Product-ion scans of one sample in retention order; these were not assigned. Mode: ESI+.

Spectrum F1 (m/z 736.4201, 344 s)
ms2 <- data.frame(mz = c(70.0687, 116.0777, 136.0836, 213.1361, 214.1386, 217.1477, 230.1276, 231.1313, 233.1425, 235.1576, 247.1585, 261.1391, 263.1562, 337.2444, 365.2417, 376.2098, 550.8248, 551.3289),
  intensity = c(18, 9, 8, 100, 12, 9, 48, 9, 16, 7, 13, 23, 8, 9, 10, 14, 19, 12))

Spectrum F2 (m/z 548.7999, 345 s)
ms2 <- data.frame(mz = c(70.0689, 133.0683, 136.0836, 155.0907, 183.1600, 213.0998, 217.1467, 229.1689, 230.1274, 231.1310, 235.1586, 245.1433, 252.1495, 263.1551, 337.2443, 365.2411, 419.7527, 507.2924),
  intensity = c(25, 5, 16, 12, 14, 9, 10, 6, 100, 6, 12, 9, 8, 12, 15, 7, 12, 5))

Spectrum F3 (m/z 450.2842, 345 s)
ms2 <- data.frame(mz = c(70.0688, 72.0844, 86.1014, 110.0778, 116.0773, 120.0875, 171.1598, 183.1595, 199.1559, 211.1575, 217.1472, 223.1693, 245.1444, 251.1667, 279.1617, 342.2021, 348.2251, 392.7828),
  intensity = c(32, 6, 29, 27, 100, 9, 12, 8, 8, 9, 6, 7, 6, 9, 6, 6, 7, 6))

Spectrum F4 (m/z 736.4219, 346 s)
ms2 <- data.frame(mz = c(70.0688, 116.0773, 136.0831, 183.1600, 213.1362, 214.1400, 230.1276, 233.1435, 235.1604, 245.1435, 247.1597, 261.1393, 337.2454, 365.2423, 376.2100, 550.8256, 551.3260, 551.8276),
  intensity = c(19, 7, 9, 7, 100, 12, 50, 11, 7, 8, 7, 15, 11, 12, 10, 17, 11, 7))

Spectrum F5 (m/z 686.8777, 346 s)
ms2 <- data.frame(mz = c(70.0691, 86.1013, 110.0777, 116.0770, 120.0890, 171.1590, 183.1620, 199.1556, 211.1573, 212.1152, 217.0953, 229.1692, 244.1445, 253.1463, 326.2280, 440.2771, 587.8547, 588.3557),
  intensity = c(55, 20, 100, 23, 10, 18, 15, 13, 17, 12, 11, 80, 18, 18, 13, 28, 48, 39))

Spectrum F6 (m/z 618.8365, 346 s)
ms2 <- data.frame(mz = c(70.0690, 110.0775, 116.0776, 136.0835, 183.1600, 211.1563, 217.1472, 229.1673, 235.1586, 245.1437, 249.1747, 253.1467, 263.1549, 337.2455, 342.2590, 365.2419, 487.8060, 488.3094),
  intensity = c(78, 42, 23, 100, 61, 33, 92, 51, 60, 40, 20, 40, 34, 24, 28, 30, 57, 40))

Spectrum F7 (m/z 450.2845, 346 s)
ms2 <- data.frame(mz = c(70.0690, 72.0850, 86.1015, 110.0777, 116.0773, 117.0809, 120.0875, 171.1596, 183.1610, 199.1556, 211.1570, 217.1460, 223.1681, 245.1436, 251.1656, 279.1634, 342.2034, 348.2245),
  intensity = c(30, 8, 27, 24, 100, 6, 10, 10, 9, 10, 7, 8, 8, 6, 6, 5, 6, 6))

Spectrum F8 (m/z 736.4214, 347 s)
ms2 <- data.frame(mz = c(70.0688, 116.0781, 183.1602, 213.1364, 214.1396, 217.1467, 230.1279, 233.1423, 235.1575, 245.1441, 261.1389, 263.1554, 337.2437, 365.2419, 376.2114, 550.8271, 551.3279, 594.3605),
  intensity = c(14, 7, 7, 100, 10, 6, 46, 6, 7, 7, 9, 8, 13, 11, 6, 16, 10, 6))

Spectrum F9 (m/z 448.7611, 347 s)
ms2 <- data.frame(mz = c(70.0690, 72.0851, 86.1012, 101.0776, 110.0779, 116.0773, 117.0803, 120.0875, 171.1594, 183.1599, 195.1264, 199.1564, 211.1576, 217.1476, 245.1433, 251.1670, 342.2032, 348.2255),
  intensity = c(31, 14, 23, 7, 26, 100, 7, 12, 12, 6, 6, 10, 7, 9, 8, 8, 7, 7))

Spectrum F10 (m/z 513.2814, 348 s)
ms2 <- data.frame(mz = c(70.0689, 72.0845, 84.0492, 86.1012, 101.0765, 120.0879, 126.0624, 171.1594, 195.1247, 199.1562, 217.1465, 245.1282, 246.1324, 342.2026, 358.2358, 414.2438, 414.7454, 455.2940),
  intensity = c(29, 14, 6, 5, 4, 15, 4, 22, 5, 20, 10, 100, 12, 13, 4, 18, 11, 7))

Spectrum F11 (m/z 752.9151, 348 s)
ms2 <- data.frame(mz = c(70.0689, 215.1521, 216.1553, 226.1324, 230.1280, 296.2156, 316.2060, 340.1825, 360.2147, 409.2709, 425.2775, 453.2743, 537.3367, 545.3268, 638.3914, 653.4018, 654.4042, 655.4091),
  intensity = c(12, 100, 11, 17, 7, 8, 12, 25, 23, 5, 8, 16, 5, 6, 8, 63, 22, 5))

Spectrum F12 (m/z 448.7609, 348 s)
ms2 <- data.frame(mz = c(70.0688, 72.0846, 86.1015, 101.0762, 110.0776, 116.0773, 120.0872, 171.1595, 178.1446, 199.1563, 211.1569, 217.1459, 245.1447, 279.1606, 342.2013, 348.2239, 349.7180, 392.7800),
  intensity = c(32, 7, 28, 7, 22, 100, 18, 16, 6, 13, 7, 9, 7, 6, 8, 6, 6, 8))

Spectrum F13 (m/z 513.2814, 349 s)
ms2 <- data.frame(mz = c(70.0690, 72.0846, 84.0492, 86.1012, 120.0877, 126.0624, 171.1598, 195.1250, 199.1564, 217.1464, 227.1168, 245.1285, 246.1323, 342.2027, 414.2438, 414.7449, 427.2960, 455.2940),
  intensity = c(30, 14, 6, 6, 14, 5, 22, 6, 21, 11, 5, 100, 14, 12, 20, 10, 4, 7))

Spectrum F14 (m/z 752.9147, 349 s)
ms2 <- data.frame(mz = c(70.0689, 173.1388, 215.1519, 216.1554, 226.1327, 230.1274, 296.2144, 316.2062, 340.1826, 341.1852, 360.2147, 425.2770, 426.2662, 453.2742, 638.3896, 653.4018, 654.4045, 655.4059),
  intensity = c(15, 5, 100, 12, 15, 7, 8, 13, 28, 5, 19, 8, 5, 16, 9, 60, 19, 5))

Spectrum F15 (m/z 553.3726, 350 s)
ms2 <- data.frame(mz = c(70.0688, 86.1012, 133.0684, 136.0834, 155.0906, 183.1600, 211.1563, 213.0995, 217.1466, 229.1685, 230.1274, 231.1304, 235.1582, 245.1433, 252.1496, 263.1550, 337.2444, 365.2408),
  intensity = c(53, 5, 6, 24, 22, 20, 6, 9, 12, 13, 100, 25, 13, 8, 5, 9, 6, 6))

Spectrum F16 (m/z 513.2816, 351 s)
ms2 <- data.frame(mz = c(70.0689, 72.0848, 84.0492, 86.1016, 101.0772, 120.0878, 171.1596, 195.1246, 199.1563, 217.1469, 227.1171, 245.1287, 246.1319, 342.2026, 344.2034, 414.2443, 414.7449, 455.2938),
  intensity = c(31, 16, 9, 6, 6, 19, 24, 7, 22, 12, 7, 100, 15, 15, 9, 20, 10, 10))

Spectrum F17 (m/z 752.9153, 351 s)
ms2 <- data.frame(mz = c(70.0689, 173.1379, 215.1519, 216.1556, 226.1321, 230.1272, 244.1435, 296.2143, 316.2069, 340.1823, 341.1865, 360.2130, 425.2787, 453.2735, 545.3277, 638.3906, 653.4023, 654.4044),
  intensity = c(14, 5, 100, 10, 16, 7, 5, 7, 13, 22, 5, 16, 7, 16, 5, 7, 51, 18))

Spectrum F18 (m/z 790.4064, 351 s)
ms2 <- data.frame(mz = c(70.0688, 120.0877, 127.0944, 136.0836, 155.0906, 217.1468, 229.1685, 230.1720, 233.1423, 245.1432, 252.1493, 261.1392, 286.1933, 287.1976, 337.2443, 383.2527, 384.2560, 390.2045),
  intensity = c(24, 21, 6, 19, 28, 11, 100, 12, 29, 13, 6, 30, 43, 7, 6, 57, 9, 7))

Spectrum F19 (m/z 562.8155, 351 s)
ms2 <- data.frame(mz = c(70.0689, 72.0847, 84.0496, 118.0931, 120.0882, 136.0835, 171.1596, 199.1199, 199.1557, 217.1474, 227.1163, 245.1432, 342.2018, 344.2023, 430.7443, 455.2951, 463.7807, 464.2816),
  intensity = c(76, 44, 18, 47, 25, 26, 55, 32, 51, 29, 36, 25, 26, 100, 19, 22, 49, 24))

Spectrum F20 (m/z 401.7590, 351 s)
ms2 <- data.frame(mz = c(70.0689, 86.1015, 110.0777, 116.0777, 120.0880, 132.1095, 166.0716, 166.0951, 178.1439, 183.1596, 185.1762, 211.1569, 213.1722, 223.1685, 229.1688, 234.1375, 251.1656, 279.6909),
  intensity = c(100, 55, 77, 12, 12, 32, 13, 11, 17, 19, 14, 10, 9, 46, 51, 10, 53, 36))

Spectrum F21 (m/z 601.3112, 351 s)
ms2 <- data.frame(mz = c(70.0690, 116.0777, 136.0834, 155.0905, 183.1603, 212.1167, 217.1468, 229.1677, 230.1274, 235.1577, 245.1436, 252.1501, 263.1552, 331.1819, 332.1838, 337.2441, 360.2130, 365.2410),
  intensity = c(72, 15, 31, 24, 23, 21, 48, 14, 100, 19, 30, 13, 24, 66, 12, 26, 14, 18))

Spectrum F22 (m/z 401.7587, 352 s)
ms2 <- data.frame(mz = c(70.0689, 86.1012, 110.0777, 116.0772, 120.0879, 132.1098, 166.0712, 178.1448, 183.1602, 211.1570, 223.1688, 229.1685, 230.1724, 234.1378, 251.1662, 279.6905, 280.1920, 364.2572),
  intensity = c(100, 43, 75, 10, 13, 24, 14, 16, 10, 11, 44, 65, 7, 9, 58, 31, 12, 8))

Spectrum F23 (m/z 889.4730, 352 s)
ms2 <- data.frame(mz = c(70.0688, 136.0839, 155.0906, 217.1465, 229.1687, 230.1720, 235.1587, 245.1435, 252.1495, 263.1552, 286.1939, 337.2449, 360.2146, 383.2529, 384.2558, 399.2285, 530.3297, 627.3910),
  intensity = c(14, 6, 13, 26, 80, 9, 13, 24, 6, 23, 31, 7, 9, 100, 19, 6, 5, 6))

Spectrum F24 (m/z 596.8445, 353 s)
ms2 <- data.frame(mz = c(70.0690, 86.1015, 116.0771, 136.0835, 183.1600, 200.1518, 215.1522, 216.1553, 228.1485, 229.1680, 230.1273, 245.1412, 308.2150, 316.2080, 318.1482, 331.1820, 341.2393, 545.3262),
  intensity = c(40, 29, 11, 12, 15, 11, 100, 11, 41, 14, 28, 11, 9, 12, 19, 9, 24, 13))

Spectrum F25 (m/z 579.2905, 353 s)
ms2 <- data.frame(mz = c(70.0689, 86.1013, 120.0881, 141.1109, 167.0920, 169.1070, 183.1598, 212.1157, 229.1685, 230.1278, 230.1716, 256.1461, 309.1646, 326.2292, 440.2770, 534.2522, 570.8174, 571.3181),
  intensity = c(44, 8, 6, 8, 7, 7, 8, 10, 100, 6, 15, 5, 5, 5, 15, 6, 19, 11))

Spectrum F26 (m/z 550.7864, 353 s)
ms2 <- data.frame(mz = c(70.0689, 133.0688, 136.0836, 155.0906, 183.1603, 213.0998, 217.1467, 230.1272, 231.1303, 235.1582, 245.1432, 252.1496, 263.1549, 337.2442, 365.2411, 419.7525, 420.2536, 507.2916),
  intensity = c(26, 5, 16, 13, 12, 9, 10, 100, 11, 12, 9, 8, 12, 15, 7, 11, 5, 5))

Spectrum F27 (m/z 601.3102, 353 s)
ms2 <- data.frame(mz = c(70.0689, 116.0772, 136.0834, 155.0905, 183.1600, 212.1162, 217.0948, 217.1467, 230.1269, 235.1583, 245.1437, 252.1497, 263.1549, 314.1543, 331.1815, 332.1832, 337.2439, 365.2415),
  intensity = c(70, 13, 41, 25, 29, 21, 14, 49, 100, 24, 24, 18, 21, 17, 79, 17, 44, 21))

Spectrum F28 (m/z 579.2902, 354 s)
ms2 <- data.frame(mz = c(70.0690, 86.1013, 120.0872, 141.1105, 167.0911, 169.1075, 183.1602, 185.1025, 212.1156, 229.1683, 230.1281, 230.1717, 256.1454, 309.1649, 440.2772, 534.2520, 570.8170, 571.3185),
  intensity = c(44, 5, 4, 5, 10, 6, 7, 5, 11, 100, 4, 14, 5, 7, 15, 6, 16, 12))

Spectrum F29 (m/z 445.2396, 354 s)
ms2 <- data.frame(mz = c(70.0691, 72.0845, 86.1016, 110.0770, 116.0769, 120.0879, 127.0943, 136.0835, 155.0910, 217.1467, 229.1688, 230.1724, 235.1587, 245.1439, 263.1548, 286.1930, 314.1972, 383.2523),
  intensity = c(86, 25, 13, 12, 11, 13, 18, 100, 32, 43, 74, 12, 66, 26, 40, 20, 12, 29))

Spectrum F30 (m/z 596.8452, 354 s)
ms2 <- data.frame(mz = c(70.0690, 86.1011, 116.0773, 136.0836, 183.1598, 200.1524, 215.1522, 216.1545, 228.1483, 229.1689, 230.1270, 244.1436, 245.1366, 316.2067, 318.1495, 331.1819, 341.2406, 545.3276),
  intensity = c(49, 35, 11, 19, 14, 13, 100, 11, 42, 18, 37, 17, 15, 14, 26, 12, 17, 15))

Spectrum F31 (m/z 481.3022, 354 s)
ms2 <- data.frame(mz = c(70.0686, 86.1014, 130.0566, 136.0833, 147.0849, 155.0905, 169.1431, 183.1599, 197.1405, 211.1565, 217.1469, 227.1163, 235.1591, 244.1437, 245.1462, 263.1561, 310.2308, 409.3065),
  intensity = c(55, 13, 6, 15, 21, 6, 8, 14, 17, 21, 7, 7, 8, 100, 19, 6, 19, 5))

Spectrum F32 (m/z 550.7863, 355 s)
ms2 <- data.frame(mz = c(70.0689, 133.0683, 136.0836, 155.0904, 183.1601, 213.0997, 217.1464, 230.1271, 231.1305, 235.1583, 245.1433, 252.1497, 263.1549, 337.2442, 365.2408, 419.7522, 420.2539, 507.2909),
  intensity = c(25, 5, 16, 12, 12, 9, 10, 100, 10, 12, 9, 7, 12, 14, 7, 10, 4, 5))

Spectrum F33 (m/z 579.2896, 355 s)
ms2 <- data.frame(mz = c(70.0689, 86.1010, 120.0876, 141.1105, 167.0912, 169.1065, 183.1598, 212.1152, 229.1682, 230.1716, 235.1217, 256.1451, 288.1379, 309.1647, 440.2782, 534.2535, 570.8180, 571.3198),
  intensity = c(46, 8, 5, 8, 8, 6, 8, 12, 100, 14, 4, 6, 5, 7, 17, 5, 17, 9))

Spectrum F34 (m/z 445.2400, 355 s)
ms2 <- data.frame(mz = c(70.0690, 72.0849, 86.1015, 127.0945, 136.0836, 137.0873, 155.0905, 217.1462, 229.1689, 230.1719, 235.1579, 236.1613, 245.1434, 263.1544, 286.1925, 314.1978, 383.2535, 399.2274),
  intensity = c(84, 20, 10, 15, 100, 10, 32, 34, 75, 11, 68, 10, 23, 45, 17, 13, 32, 10))

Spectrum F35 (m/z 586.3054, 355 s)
ms2 <- data.frame(mz = c(70.0690, 136.0836, 143.1261, 155.0908, 171.1235, 183.1598, 211.1564, 213.0995, 217.1467, 230.1274, 231.1314, 245.1435, 252.1497, 301.1697, 334.1969, 337.2444, 365.2423, 578.3330),
  intensity = c(40, 31, 8, 13, 8, 20, 12, 10, 17, 100, 13, 17, 10, 12, 9, 17, 10, 7))

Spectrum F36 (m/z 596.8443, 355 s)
ms2 <- data.frame(mz = c(70.0692, 86.1013, 116.0774, 136.0838, 183.1597, 200.1516, 215.1514, 216.1565, 228.1484, 229.1686, 230.1266, 244.1438, 245.1404, 316.2055, 318.1499, 331.1829, 341.2394, 545.3259),
  intensity = c(44, 31, 17, 16, 15, 22, 100, 12, 43, 15, 43, 14, 14, 14, 24, 13, 20, 15))

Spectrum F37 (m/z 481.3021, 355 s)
ms2 <- data.frame(mz = c(70.0686, 72.0845, 86.1010, 116.0779, 130.0573, 136.0837, 147.0847, 169.1434, 183.1600, 197.1397, 211.1564, 217.1459, 227.1165, 235.1580, 244.1438, 245.1466, 263.1529, 310.2315),
  intensity = c(44, 6, 9, 5, 10, 15, 21, 9, 16, 14, 21, 7, 5, 6, 100, 16, 6, 17))

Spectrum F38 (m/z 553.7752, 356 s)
ms2 <- data.frame(mz = c(70.0689, 86.1012, 116.0774, 136.0836, 155.0906, 183.1601, 211.1568, 213.1007, 217.1469, 229.1682, 230.1273, 231.1302, 232.1319, 235.1579, 245.1434, 263.1548, 337.2452, 551.8278),
  intensity = c(62, 13, 51, 30, 17, 25, 11, 11, 10, 21, 100, 38, 8, 13, 12, 10, 10, 8))

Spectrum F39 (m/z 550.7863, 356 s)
ms2 <- data.frame(mz = c(70.0688, 133.0684, 136.0836, 155.0906, 183.1602, 213.0995, 217.1466, 230.1271, 231.1304, 235.1583, 240.1854, 245.1434, 252.1493, 263.1552, 337.2446, 365.2411, 419.7520, 420.2532),
  intensity = c(26, 5, 17, 12, 13, 8, 10, 100, 11, 11, 4, 9, 8, 11, 14, 6, 8, 4))

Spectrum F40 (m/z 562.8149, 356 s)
ms2 <- data.frame(mz = c(70.0688, 72.0845, 118.0928, 120.0874, 171.1590, 199.1193, 199.1558, 217.1467, 227.1161, 229.1315, 245.1427, 342.2017, 344.2022, 345.2054, 405.2380, 455.2929, 463.7810, 464.2826),
  intensity = c(57, 38, 35, 18, 51, 32, 41, 16, 35, 16, 23, 27, 100, 18, 16, 24, 48, 26))

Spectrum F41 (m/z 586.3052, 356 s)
ms2 <- data.frame(mz = c(70.0688, 86.1013, 136.0835, 155.0904, 183.1598, 211.1565, 212.1161, 213.1001, 217.1468, 230.1274, 231.1305, 235.1584, 245.1419, 252.1505, 263.1554, 301.1693, 337.2434, 365.2408),
  intensity = c(62, 16, 48, 22, 43, 19, 15, 13, 34, 100, 15, 15, 30, 14, 18, 74, 38, 18))

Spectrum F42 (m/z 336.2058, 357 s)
ms2 <- data.frame(mz = c(70.0691, 72.0844, 86.1013, 98.0657, 103.0606, 120.0874, 121.0905, 126.0616, 132.1094, 167.1273, 171.1582, 183.1415, 199.1550, 217.1458, 314.2059),
  intensity = c(59, 28, 53, 15, 5, 100, 12, 9, 43, 8, 35, 13, 16, 6, 5))

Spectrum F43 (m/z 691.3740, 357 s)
ms2 <- data.frame(mz = c(70.0688, 86.1011, 147.0850, 167.0918, 185.1028, 217.1463, 226.1688, 227.1164, 229.1689, 233.1099, 244.1437, 245.1447, 261.1061, 438.3340, 561.3740, 634.4688, 682.4171, 689.4786),
  intensity = c(14, 3, 19, 4, 6, 8, 11, 5, 7, 9, 100, 19, 6, 3, 5, 3, 2, 3))

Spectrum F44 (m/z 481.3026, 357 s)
ms2 <- data.frame(mz = c(70.0689, 86.1010, 130.0578, 136.0835, 147.0855, 155.0899, 169.1438, 183.1602, 197.1400, 211.1566, 217.1460, 227.1152, 229.1685, 235.1591, 244.1440, 245.1457, 263.1554, 310.2311),
  intensity = c(52, 15, 7, 18, 22, 7, 9, 17, 14, 18, 9, 6, 6, 10, 100, 20, 9, 16))

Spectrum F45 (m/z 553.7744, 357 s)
ms2 <- data.frame(mz = c(70.0691, 72.0845, 86.1012, 116.0772, 120.0878, 136.0835, 155.0901, 183.1603, 211.1564, 215.1519, 217.1468, 229.1685, 230.1272, 231.1298, 233.1424, 235.1584, 245.1429, 337.2444),
  intensity = c(66, 9, 24, 80, 9, 35, 18, 22, 13, 10, 11, 25, 100, 34, 12, 13, 12, 10))

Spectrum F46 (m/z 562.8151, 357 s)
ms2 <- data.frame(mz = c(70.0689, 72.0847, 118.0928, 120.0878, 171.1592, 199.1198, 199.1557, 217.1469, 227.1163, 229.1323, 245.1429, 342.2025, 344.2027, 345.2056, 405.2381, 455.2931, 463.7809, 464.2827),
  intensity = c(45, 33, 31, 18, 43, 29, 43, 15, 34, 14, 22, 26, 100, 17, 17, 25, 48, 23))

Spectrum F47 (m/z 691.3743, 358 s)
ms2 <- data.frame(mz = c(70.0689, 147.0846, 167.0913, 185.1032, 217.1463, 226.1689, 227.1159, 229.1681, 233.1093, 244.1439, 245.1462, 261.1053, 325.2448, 438.3324, 440.2791, 561.3724, 561.8752, 682.4177),
  intensity = c(13, 18, 3, 7, 8, 11, 6, 5, 9, 100, 17, 5, 2, 3, 2, 3, 2, 2))

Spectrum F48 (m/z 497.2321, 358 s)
ms2 <- data.frame(mz = c(70.0690, 86.1009, 101.0760, 116.0770, 117.0806, 120.0874, 136.0836, 229.1703, 230.0902, 233.1425, 247.1190, 248.1555, 261.1397, 279.1501, 341.1315, 358.1591, 358.1960, 376.2103),
  intensity = c(32, 7, 5, 100, 6, 6, 24, 3, 11, 7, 7, 3, 5, 5, 3, 7, 4, 7))

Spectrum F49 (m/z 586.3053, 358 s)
ms2 <- data.frame(mz = c(70.0688, 86.1010, 136.0837, 155.0908, 183.1604, 204.1096, 211.1573, 212.1156, 217.1466, 230.1277, 235.1579, 245.1433, 263.1548, 284.1418, 301.1687, 302.1699, 337.2439, 365.2408),
  intensity = c(58, 17, 38, 23, 42, 17, 22, 21, 35, 32, 20, 41, 21, 20, 100, 21, 35, 17))

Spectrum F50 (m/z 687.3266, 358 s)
ms2 <- data.frame(mz = c(70.0687, 86.1017, 147.0856, 167.0913, 183.1604, 185.1032, 189.0983, 212.1158, 217.0946, 229.1682, 230.1710, 244.1441, 245.1437, 288.1370, 440.2766, 441.2800, 534.2541, 619.3098),
  intensity = c(29, 7, 11, 10, 6, 8, 7, 19, 20, 100, 11, 57, 9, 9, 29, 7, 9, 6))

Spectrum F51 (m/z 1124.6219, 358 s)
ms2 <- data.frame(mz = c(342.2027, 344.2024, 454.2580, 455.2475, 455.2931, 456.2969, 472.2701, 472.3201, 555.3638, 583.3597, 584.3631, 653.4426, 682.4342, 781.5078, 782.5118, 926.5546, 927.5566, 928.5586),
  intensity = c(34, 37, 16, 8, 35, 10, 21, 11, 8, 96, 29, 12, 9, 42, 18, 100, 52, 13))

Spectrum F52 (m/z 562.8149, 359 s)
ms2 <- data.frame(mz = c(70.0689, 72.0846, 118.0930, 120.0876, 171.1592, 199.1195, 199.1558, 217.1469, 227.1164, 229.1320, 245.1427, 342.2024, 344.2025, 345.2060, 405.2383, 455.2926, 463.7812, 464.2833),
  intensity = c(41, 30, 30, 17, 43, 25, 39, 14, 32, 13, 23, 25, 100, 17, 16, 24, 50, 25))

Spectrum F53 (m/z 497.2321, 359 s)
ms2 <- data.frame(mz = c(70.0688, 86.1010, 101.0768, 110.0776, 116.0771, 117.0809, 120.0874, 136.0832, 157.0699, 185.0678, 230.0909, 233.1408, 244.1437, 247.1189, 261.1379, 358.1579, 358.1953, 376.2091),
  intensity = c(28, 8, 6, 4, 100, 7, 6, 24, 3, 4, 9, 8, 6, 5, 5, 6, 4, 6))

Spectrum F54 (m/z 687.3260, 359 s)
ms2 <- data.frame(mz = c(70.0687, 86.1013, 147.0853, 167.0909, 185.1034, 189.0982, 212.1156, 217.0950, 229.1681, 230.1714, 244.1439, 288.1365, 309.1646, 440.2767, 441.2803, 534.2528, 619.3090, 678.8632),
  intensity = c(26, 6, 5, 8, 5, 4, 17, 21, 100, 12, 23, 12, 5, 25, 6, 7, 6, 6))

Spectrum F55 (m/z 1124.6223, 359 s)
ms2 <- data.frame(mz = c(342.2021, 344.2025, 454.2579, 455.2929, 456.2966, 472.2691, 472.3206, 486.3010, 555.3633, 583.3598, 584.3637, 653.4423, 682.4354, 781.5081, 782.5104, 926.5544, 927.5570, 928.5593),
  intensity = c(27, 30, 13, 38, 9, 19, 12, 8, 9, 94, 32, 13, 10, 43, 19, 100, 54, 13))

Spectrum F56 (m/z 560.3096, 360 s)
ms2 <- data.frame(mz = c(70.0689, 72.0848, 116.0771, 118.0927, 120.0874, 171.1591, 199.1195, 199.1559, 217.1466, 227.1164, 229.1314, 245.1423, 342.2019, 344.2024, 405.2374, 455.2926, 463.7807, 464.2816),
  intensity = c(55, 31, 36, 32, 17, 45, 29, 45, 15, 35, 16, 23, 26, 100, 20, 24, 51, 20))

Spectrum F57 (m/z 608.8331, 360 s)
ms2 <- data.frame(mz = c(70.0689, 72.0845, 86.1012, 110.0778, 116.0771, 183.1605, 200.1515, 211.1573, 217.1470, 226.1698, 229.1683, 233.1097, 244.1444, 245.1454, 364.1842, 523.8175, 524.3208, 606.8985),
  intensity = c(100, 20, 24, 25, 81, 32, 25, 34, 63, 28, 94, 19, 69, 31, 20, 27, 20, 28))

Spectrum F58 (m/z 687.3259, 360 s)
ms2 <- data.frame(mz = c(70.0689, 86.1014, 167.0919, 183.1607, 185.1035, 189.0986, 212.1160, 217.0952, 229.1684, 230.1722, 244.1437, 288.1374, 309.1643, 440.2778, 441.2811, 534.2532, 619.3100, 678.8658),
  intensity = c(27, 6, 7, 5, 5, 5, 14, 20, 100, 13, 13, 11, 5, 27, 7, 8, 5, 6))

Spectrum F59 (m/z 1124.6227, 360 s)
ms2 <- data.frame(mz = c(342.2017, 344.2028, 454.2573, 455.2936, 456.2961, 472.2700, 472.3207, 555.3649, 583.3603, 584.3633, 585.3665, 653.4432, 682.4354, 781.5091, 782.5110, 926.5538, 927.5572, 928.5604),
  intensity = c(28, 31, 14, 36, 9, 19, 10, 9, 100, 33, 8, 14, 11, 42, 20, 97, 51, 14))

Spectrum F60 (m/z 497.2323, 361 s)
ms2 <- data.frame(mz = c(70.0690, 86.1021, 101.0766, 110.0772, 116.0772, 117.0808, 120.0873, 136.0837, 183.1612, 211.1567, 229.1678, 230.0901, 233.1420, 244.1438, 247.1193, 261.1393, 358.1580, 376.2123),
  intensity = c(34, 12, 4, 4, 100, 6, 5, 23, 5, 4, 6, 6, 7, 9, 8, 4, 7, 8))

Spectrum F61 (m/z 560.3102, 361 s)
ms2 <- data.frame(mz = c(70.0689, 72.0846, 116.0772, 118.0929, 120.0875, 171.1593, 199.1196, 199.1558, 217.1476, 227.1164, 229.1322, 245.1426, 342.2024, 344.2024, 405.2381, 455.2927, 463.7811, 464.2831),
  intensity = c(45, 35, 27, 32, 14, 39, 23, 43, 14, 33, 13, 21, 26, 100, 20, 25, 56, 21))

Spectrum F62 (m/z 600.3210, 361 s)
ms2 <- data.frame(mz = c(70.0688, 116.0772, 136.0839, 155.0911, 171.1591, 183.1596, 199.1557, 213.0994, 217.1458, 229.1679, 230.1274, 231.1310, 245.1434, 252.1490, 337.2437, 360.2130, 365.2404, 598.3478),
  intensity = c(39, 14, 16, 8, 8, 11, 11, 9, 16, 19, 100, 10, 10, 6, 13, 6, 6, 8))

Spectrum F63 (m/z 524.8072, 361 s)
ms2 <- data.frame(mz = c(70.0690, 72.0844, 86.1015, 110.0773, 116.0770, 136.0834, 183.1600, 211.1575, 223.1682, 229.1684, 235.1588, 251.1651, 263.1547, 279.1626, 348.2250, 392.2536, 393.7715, 394.2711),
  intensity = c(40, 10, 12, 58, 85, 100, 16, 13, 10, 18, 54, 12, 40, 11, 21, 11, 26, 12))

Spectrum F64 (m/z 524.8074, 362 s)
ms2 <- data.frame(mz = c(70.0687, 86.1011, 110.0776, 116.0772, 136.0833, 137.0873, 183.1602, 211.1560, 223.1685, 229.1684, 235.1585, 236.1614, 251.1649, 263.1544, 348.2245, 392.2536, 393.7718, 394.2723),
  intensity = c(26, 11, 50, 74, 100, 9, 18, 11, 9, 17, 45, 7, 11, 35, 18, 8, 21, 8))

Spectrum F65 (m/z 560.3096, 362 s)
ms2 <- data.frame(mz = c(70.0688, 72.0846, 116.0772, 118.0930, 120.0874, 171.1591, 199.1195, 199.1561, 217.1463, 227.1161, 229.1318, 245.1425, 342.2019, 344.2022, 405.2377, 455.2918, 463.7805, 464.2823),
  intensity = c(44, 30, 21, 27, 16, 41, 25, 42, 14, 34, 13, 21, 25, 100, 20, 23, 56, 18))

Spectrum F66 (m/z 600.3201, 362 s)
ms2 <- data.frame(mz = c(70.0688, 86.1009, 116.0771, 136.0834, 155.0907, 171.1605, 183.1604, 199.1550, 217.0940, 217.1471, 229.1685, 230.1270, 231.1301, 245.1430, 263.1542, 337.2452, 597.8470, 598.3498),
  intensity = c(48, 8, 22, 17, 9, 10, 16, 10, 10, 25, 17, 100, 9, 20, 9, 14, 12, 17))

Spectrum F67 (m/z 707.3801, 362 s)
ms2 <- data.frame(mz = c(70.0691, 72.0844, 86.1013, 116.0773, 169.1071, 183.1604, 186.1346, 211.1565, 214.1317, 223.1684, 229.1686, 230.1269, 244.1432, 245.1431, 251.1655, 284.1414, 326.2260, 509.2191),
  intensity = c(65, 16, 17, 47, 19, 28, 100, 36, 26, 20, 57, 73, 19, 18, 16, 17, 15, 31))

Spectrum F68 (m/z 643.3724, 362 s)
ms2 <- data.frame(mz = c(70.0690, 86.1013, 120.0879, 127.0940, 155.0906, 183.1606, 211.1567, 215.1518, 217.1457, 229.1685, 245.1427, 251.1652, 268.1824, 284.1549, 342.2593, 364.2577, 401.7872, 402.2904),
  intensity = c(64, 18, 17, 18, 44, 51, 44, 10, 32, 100, 16, 15, 10, 11, 36, 11, 42, 23))

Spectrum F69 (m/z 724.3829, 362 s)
ms2 <- data.frame(mz = c(70.0688, 110.0774, 136.0830, 183.1597, 211.1564, 212.1155, 217.1464, 229.1681, 230.1706, 235.1578, 244.1448, 245.1438, 251.1654, 263.1545, 360.2121, 364.2572, 401.7879, 402.2881),
  intensity = c(56, 32, 27, 23, 15, 16, 49, 100, 15, 20, 24, 28, 15, 23, 12, 15, 59, 37))

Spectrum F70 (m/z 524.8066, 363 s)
ms2 <- data.frame(mz = c(70.0689, 72.0845, 86.1008, 110.0775, 116.0771, 136.0834, 137.0863, 183.1600, 211.1565, 223.1695, 229.1682, 235.1582, 251.1666, 263.1551, 348.2245, 392.2538, 393.7698, 394.2737),
  intensity = c(39, 14, 13, 57, 91, 100, 9, 22, 14, 10, 29, 54, 14, 41, 19, 9, 21, 12))

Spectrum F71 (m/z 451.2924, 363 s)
ms2 <- data.frame(mz = c(70.0689, 86.1010, 110.0773, 111.0816, 116.0771, 120.0876, 178.1437, 183.1591, 211.1560, 223.1692, 229.1682, 230.1716, 237.1480, 251.1657, 350.2415, 385.7739),
  intensity = c(46, 24, 54, 5, 19, 6, 4, 7, 9, 13, 100, 10, 5, 10, 22, 11))

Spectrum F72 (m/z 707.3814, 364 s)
ms2 <- data.frame(mz = c(70.0691, 86.1017, 116.0778, 120.0869, 141.1104, 169.1074, 183.1603, 186.1341, 211.1576, 214.1309, 217.1453, 229.1688, 230.1279, 244.1434, 250.1349, 284.1403, 401.7891, 509.2214),
  intensity = c(54, 18, 47, 13, 14, 18, 25, 100, 26, 24, 17, 65, 55, 21, 18, 14, 13, 31))

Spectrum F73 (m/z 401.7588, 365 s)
ms2 <- data.frame(mz = c(70.0690, 86.1014, 110.0771, 116.0777, 166.0712, 178.1449, 183.1592, 223.1689, 229.1685, 230.1723, 233.1535, 234.1380, 251.1651, 252.1694, 261.1502, 336.2360, 364.2566, 376.2209),
  intensity = c(68, 13, 29, 8, 22, 7, 7, 17, 100, 13, 8, 16, 42, 6, 6, 9, 15, 7))

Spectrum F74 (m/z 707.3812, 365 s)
ms2 <- data.frame(mz = c(70.0690, 72.0849, 86.1014, 110.0775, 116.0774, 141.1094, 169.1067, 183.1609, 186.1349, 211.1580, 214.1307, 229.1692, 230.1272, 244.1440, 250.1341, 284.1421, 360.2130, 509.2215),
  intensity = c(64, 16, 26, 16, 54, 15, 27, 38, 100, 24, 21, 56, 57, 23, 22, 14, 15, 21))

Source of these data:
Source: Burkholderia
Mass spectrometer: impact
Medium: LB
Strain: Burkholderia cenocepacia J2315 hmgA variant
Genotype: hmgA variant
Time: 48 h
Extract: solid-phase extraction
Data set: Burkholderia trimethoprim LB
